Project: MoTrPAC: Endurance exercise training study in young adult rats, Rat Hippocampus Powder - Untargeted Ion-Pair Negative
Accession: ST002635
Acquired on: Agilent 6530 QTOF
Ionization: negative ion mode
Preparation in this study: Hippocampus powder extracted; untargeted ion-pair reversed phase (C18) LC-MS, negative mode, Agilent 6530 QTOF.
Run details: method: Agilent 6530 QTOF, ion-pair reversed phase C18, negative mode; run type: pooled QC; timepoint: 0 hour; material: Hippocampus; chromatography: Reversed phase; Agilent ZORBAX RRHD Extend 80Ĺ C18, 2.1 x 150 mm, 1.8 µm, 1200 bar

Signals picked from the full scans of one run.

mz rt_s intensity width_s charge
814.910 8 1.0e3 16 -
596.954 11 1.9e3 9 -
534.925 11 1.3e3 8 -
606.917 11 9.1e2 6 -
636.908 11 8.8e2 9 -
562.985 12 1.1e3 21 -
362.291 13 9.8e2 7 -
214.182 14 1.2e3 20 -
536.910 14 9.3e2 21 -
570.940 15 9.1e2 6 -
714.943 17 1.0e3 19 -
310.202 18 2.0e3 9 -
638.970 18 1.3e3 5 -
116.973 18 1.1e3 7 -
654.942 20 1.0e3 24 -
648.927 20 8.9e2 9 -
616.935 21 1.1e3 10 -
630.876 23 9.3e2 13 -
368.915 23 8.9e2 8 -
734.908 24 9.3e2 10 -
620.926 24 8.8e2 6 -
732.929 26 1.3e3 13 -
618.927 26 9.6e2 11 -
638.960 27 1.3e3 18 -
638.970 28 1.7e3 10 -
712.869 28 9.7e2 10 -
468.884 29 1.0e3 9 -
732.913 29 9.8e2 12 -
660.923 29 9.5e2 7 -
712.884 29 9.4e2 18 -
816.913 29 9.3e2 6 -
818.904 29 8.8e2 15 -
756.944 31 9.1e2 8 -
636.970 32 1.2e3 15 -
710.890 32 1.0e3 24 -
772.920 32 9.8e2 13 -
714.883 32 8.8e2 13 -
656.953 33 1.3e3 10 -
714.955 33 1.3e3 10 -
236.971 33 1.2e3 16 -
698.933 35 1.1e3 28 -
652.924 35 9.4e2 6 -
432.951 36 1.5e3 32 -
632.944 36 1.2e3 17 -
536.921 36 1.0e3 10 -
594.936 36 9.9e2 25 -
658.941 36 9.9e2 8 -
574.946 37 1.6e3 30 -
576.937 37 1.5e3 33 -
634.878 37 1.1e3 4 -
774.917 37 8.8e2 15 -
640.952 38 1.2e3 12 -
618.922 38 1.1e3 7 -
628.872 39 1.3e3 10 -
656.936 39 1.0e3 8 -
396.982 39 8.9e2 13 -
494.934 39 8.8e2 10 -
692.915 40 1.3e3 15 1
334.977 40 1.3e3 24 -
636.881 40 1.2e3 24 -
732.927 40 1.1e3 13 -
492.946 40 1.0e3 26 -
734.909 40 1.0e3 8 -
296.184 41 1.0e3 7 -
752.855 41 9.2e2 6 -
214.181 42 1.2e3 12 -
436.946 42 8.9e2 43 -
716.939 43 9.5e2 6 -
398.981 44 1.8e3 26 -
620.918 44 1.1e3 11 -
558.957 45 1.6e3 7 -
656.965 45 1.1e3 9 -
450.915 45 1.0e3 16 -
400.977 45 1.0e3 11 -
708.885 45 9.2e2 10 -
574.950 46 1.6e3 13 -
734.910 46 9.7e2 14 -
638.968 47 1.2e3 9 -
558.962 49 1.5e3 6 -
650.925 49 1.0e3 4 -
492.947 49 9.4e2 12 -
628.986 49 8.9e2 17 -
510.934 50 1.3e3 36 -
610.913 50 1.3e3 9 -
610.905 51 1.4e3 11 -
698.950 51 1.3e3 7 -
494.941 51 1.1e3 10 -
578.931 51 1.0e3 19 -
554.879 51 1.0e3 10 -
640.950 52 9.2e2 7 -
536.912 53 1.0e3 25 -
528.898 53 9.7e2 20 -
652.894 53 9.5e2 8 -
434.952 54 1.6e3 24 -
634.887 55 1.3e3 9 -
692.909 55 1.2e3 10 -
698.933 55 1.1e3 7 -
116.929 56 2.8e3 21 -
1037.930 56 1.7e3 19 -
340.994 56 1.2e3 9 -
158.940 57 2.0e3 10 -
592.939 57 1.4e3 45 -
656.948 58 1.2e3 12 -
540.971 59 1.7e3 35 -
864.940 61 3.4e3 9 -
660.957 61 2.4e3 6 -
640.939 61 1.8e3 8 -
1051.948 62 3.3e3 3 -
1054.973 62 3.3e3 5 -
722.933 62 3.2e3 4 -
902.915 62 3.0e3 8 -
1185.963 62 2.8e3 4 -
142.019 64 3.7e3 11 -
684.958 64 2.3e3 5 -
735.090 65 3.7e3 6 -
571.085 65 3.4e3 6 -
669.061 65 3.3e3 5 -
473.109 65 2.7e3 5 -
391.106 65 2.0e3 4 -
227.101 65 1.9e3 5 -
1063.099 65 1.6e3 4 -
685.035 65 1.4e3 4 -
1075.494 66 3.7e3 5 -
1042.480 66 3.6e3 5 2
1165.485 66 3.6e3 6 2
1196.933 66 3.5e3 5 -
993.494 66 3.5e3 5 -
931.042 66 3.4e3 4 -
1132.474 66 3.4e3 5 2
1016.952 66 3.3e3 7 -
849.039 66 3.2e3 5 -
616.923 66 3.1e3 10 -
1050.470 66 3.1e3 6 -
918.975 66 2.9e3 7 -
712.904 66 2.9e3 7 -
1140.456 66 2.9e3 6 -
936.013 66 2.9e3 5 -
997.071 66 2.8e3 4 -
796.905 66 2.6e3 9 -
1013.040 66 2.6e3 5 -
1079.073 66 2.5e3 4 -
975.952 66 2.4e3 4 -
801.120 66 2.4e3 4 -
156.992 66 2.4e3 8 -
1158.495 66 2.4e3 5 -
1155.932 66 2.4e3 4 -
1058.457 66 2.3e3 4 -
1107.447 66 2.3e3 4 -
1029.014 66 2.2e3 6 -
1149.967 66 2.1e3 10 -
968.464 66 2.1e3 4 -
587.059 66 2.1e3 5 -
1111.017 66 2.1e3 7 -
1051.970 66 2.1e3 4 -
1091.472 67 3.8e3 4 1
434.946 67 3.6e3 5 -
899.095 67 3.3e3 5 -
1189.448 67 3.1e3 4 -
555.112 67 2.8e3 5 -
1095.044 67 2.8e3 5 -
767.037 67 2.7e3 4 -
1100.014 67 2.6e3 6 -
532.923 67 2.5e3 4 -
985.505 67 2.3e3 5 -
719.116 67 2.0e3 5 -
1161.071 67 1.6e3 4 -
1017.455 67 1.5e3 4 -
471.031 68 3.5e3 9 -
898.016 68 3.3e3 6 -
1190.502 68 2.8e3 7 -
1018.018 68 2.1e3 5 -
759.039 69 3.8e3 4 -
1045.020 69 3.7e3 6 -
677.037 69 3.4e3 5 -
1062.014 69 3.2e3 7 -
1177.989 69 3.0e3 5 -
1152.973 69 3.0e3 7 -
947.018 69 2.4e3 10 -
743.067 69 2.0e3 6 -
1121.991 69 1.9e3 8 -
1167.980 69 1.8e3 8 -
438.026 69 1.5e3 6 -
808.989 70 3.5e3 4 -
972.985 70 3.0e3 8 -
560.987 70 3.0e3 5 -
537.015 70 2.7e3 4 -
1013.987 70 2.1e3 5 -
331.128 74 2.6e3 3 -
361.139 74 2.5e3 5 -
471.152 75 3.3e3 4 -
573.219 75 2.8e3 4 -
792.244 75 2.4e3 3 -
410.127 75 2.2e3 4 -
785.203 75 2.2e3 4 -
271.004 76 3.3e3 8 -
846.195 76 3.1e3 5 -
778.135 76 2.6e3 5 -
653.122 76 2.4e3 5 -
528.107 76 2.4e3 4 -
1139.272 76 2.4e3 5 -
771.063 76 2.2e3 3 -
1089.150 76 2.2e3 5 -
364.101 76 2.1e3 6 -
660.157 76 1.4e3 4 -
669.089 76 1.3e3 4 -
374.037 77 3.1e3 4 -
521.033 77 2.7e3 6 -
1123.260 77 2.4e3 4 1
998.244 77 2.3e3 4 -
325.126 77 1.8e3 7 -
491.116 77 1.7e3 3 -
1002.108 77 1.7e3 3 -
1021.090 77 1.4e3 3 -
1000.242 77 1.4e3 4 -
365.115 77 1.1e3 4 -
118.051 77 9.1e2 7 -
1012.237 78 3.2e3 4 -
918.204 78 2.8e3 4 -
786.119 78 2.8e3 4 -
793.191 78 2.6e3 4 -
668.175 78 2.4e3 6 -
720.160 78 2.2e3 3 -
1019.307 78 1.7e3 4 -
663.102 78 1.5e3 4 -
622.186 78 1.4e3 4 -
376.103 78 1.0e3 4 -
387.165 79 3.4e3 5 -
661.106 79 3.4e3 5 -
792.172 79 2.6e3 4 -
511.161 79 2.6e3 4 -
892.259 79 2.3e3 4 -
536.089 79 2.2e3 4 -
917.187 79 1.8e3 5 -
346.093 79 1.6e3 5 -
466.123 79 1.6e3 8 -
639.195 79 1.0e3 6 -
543.162 80 2.6e3 4 -
573.130 80 1.2e3 4 -
310.124 80 1.1e3 4 -
88.041 81 2.2e3 6 -
130.063 81 2.2e3 4 -
480.180 81 1.4e3 3 -
790.228 81 9.7e2 4 -
341.109 83 1.3e3 5 -
1079.940 83 9.2e2 4 -
173.093 84 3.1e3 4 -
139.984 84 1.2e3 4 -
281.031 85 2.5e3 5 -
464.097 86 3.6e3 5 -
116.072 86 3.3e3 7 -
605.115 86 2.6e3 7 -
768.115 86 2.1e3 8 -
788.180 86 1.9e3 3 -
669.144 86 1.9e3 4 -
810.162 86 1.9e3 6 -
909.130 86 1.9e3 5 -
647.163 86 1.8e3 5 -
951.178 86 1.3e3 7 -
214.181 86 1.3e3 4 -
1051.950 86 1.2e3 19 -
931.112 86 1.2e3 14 -
973.162 86 1.1e3 13 -
1050.150 86 9.7e2 13 -
832.145 86 9.4e2 12 -
61.989 86 9.1e2 14 -
627.097 87 2.5e3 6 -
790.096 87 1.8e3 9 -
486.079 87 1.7e3 13 -
806.063 87 1.4e3 14 -
947.084 87 1.2e3 15 -
355.059 87 1.1e3 9 -
1072.132 87 1.1e3 7 -
1132.062 87 1.0e3 12 -
828.048 87 1.0e3 13 -
982.023 87 8.8e2 13 -
59.015 88 2.0e3 12 -
279.074 88 1.5e3 9 -
361.079 88 1.3e3 6 -
643.068 88 1.2e3 15 -
331.118 88 1.1e3 4 -
418.137 88 1.0e3 7 -
274.061 88 8.8e2 10 -
356.065 89 1.6e3 5 -
377.043 89 1.2e3 6 -
611.140 89 1.1e3 18 -
456.038 89 9.7e2 9 -
611.091 89 9.5e2 11 -
431.093 89 9.3e2 7 -
296.135 90 1.6e3 12 -
261.978 90 1.6e3 8 -
459.045 90 1.2e3 10 -
458.041 91 9.5e2 9 -
413.120 91 8.8e2 7 -
562.063 92 9.5e2 10 -
179.056 93 1.3e3 30 -
304.071 93 1.2e3 16 -
281.032 94 2.0e3 7 -
480.989 94 9.9e2 10 -
969.066 94 9.6e2 7 -
953.092 94 9.2e2 11 -
649.077 95 1.6e3 10 -
287.008 95 1.4e3 16 -
1110.080 95 1.3e3 9 -
542.002 95 1.2e3 12 -
975.075 95 9.7e2 11 -
444.033 96 3.0e3 8 -
320.075 96 2.3e3 6 -
400.983 96 1.7e3 8 -
222.015 96 1.6e3 10 -
601.018 96 1.5e3 14 -
867.087 96 1.4e3 7 -
459.999 96 1.2e3 16 -
949.002 96 1.1e3 7 -
303.013 97 3.2e3 17 -
466.014 97 1.7e3 8 -
909.135 97 1.2e3 12 -
785.997 97 1.2e3 7 -
726.068 97 9.6e2 9 -
1030.085 97 9.5e2 13 -
385.015 97 9.3e2 5 -
422.965 97 9.2e2 7 -
629.008 97 9.1e2 16 -
78.960 98 2.0e3 17 -
585.051 98 1.3e3 15 -
786.006 98 1.1e3 14 -
302.066 98 9.3e2 6 -
942.981 98 9.0e2 13 -
764.018 99 1.5e3 6 -
770.033 99 1.3e3 6 -
623.001 99 1.1e3 16 -
640.968 99 1.0e3 7 -
742.042 99 9.1e2 5 -
1068.036 99 9.0e2 7 -
401.987 100 1.6e3 8 -
278.982 100 1.4e3 14 -
644.983 100 1.2e3 9 -
477.970 100 9.7e2 7 -
1129.942 100 8.7e2 13 -
319.983 101 1.5e3 16 -
215.033 101 1.5e3 20 -
982.992 101 1.2e3 39 -
114.934 103 8.8e2 8 -
111.020 105 3.3e3 10 -
146.966 105 1.2e3 14 -
576.943 105 1.0e3 8 -
488.009 106 1.3e3 9 -
655.020 106 1.0e3 6 -
955.973 106 1.0e3 16 -
148.044 107 2.5e3 9 -
577.034 107 1.1e3 11 -
559.068 107 9.7e2 7 -
326.001 107 9.6e2 25 -
483.991 107 8.9e2 28 -
477.065 108 1.8e3 5 -
295.041 108 1.5e3 9 -
319.077 108 1.5e3 5 -
727.999 108 1.1e3 9 -
476.969 108 1.0e3 19 -
659.041 108 9.3e2 8 -
632.952 108 9.2e2 12 -
388.036 109 2.5e3 8 -
328.108 109 2.0e3 8 -
230.047 109 1.9e3 8 -
546.023 109 1.3e3 12 1
395.062 109 1.3e3 7 -
570.018 109 1.2e3 7 -
575.943 109 8.9e2 7 -
470.040 110 2.3e3 10 -
306.034 110 1.8e3 8 -
206.010 110 1.6e3 15 -
552.042 110 1.5e3 11 -
464.021 110 1.4e3 11 -
79.958 110 1.2e3 14 -
563.996 110 1.2e3 11 -
572.013 110 1.1e3 8 -
652.017 110 9.0e2 7 -
565.991 111 1.4e3 11 -
481.994 111 1.1e3 12 -
588.010 111 1.0e3 12 -
387.028 112 1.1e3 8 -
490.009 112 9.0e2 11 -
143.992 113 1.1e3 15 -
574.946 114 1.8e3 15 -
659.948 114 9.5e2 16 -
639.976 115 1.2e3 7 -
744.990 115 9.3e2 12 -
739.945 115 8.8e2 5 -
732.933 116 1.2e3 24 -
532.922 116 1.2e3 17 -
636.965 116 1.1e3 5 -
518.950 116 9.6e2 11 -
618.915 116 9.3e2 6 -
640.970 117 1.6e3 21 -
559.968 117 1.0e3 9 -
594.929 117 8.8e2 12 -
638.974 118 3.3e3 19 -
456.996 118 2.2e3 25 -
621.001 118 2.0e3 18 -
720.975 118 2.0e3 17 1
505.001 118 1.8e3 16 -
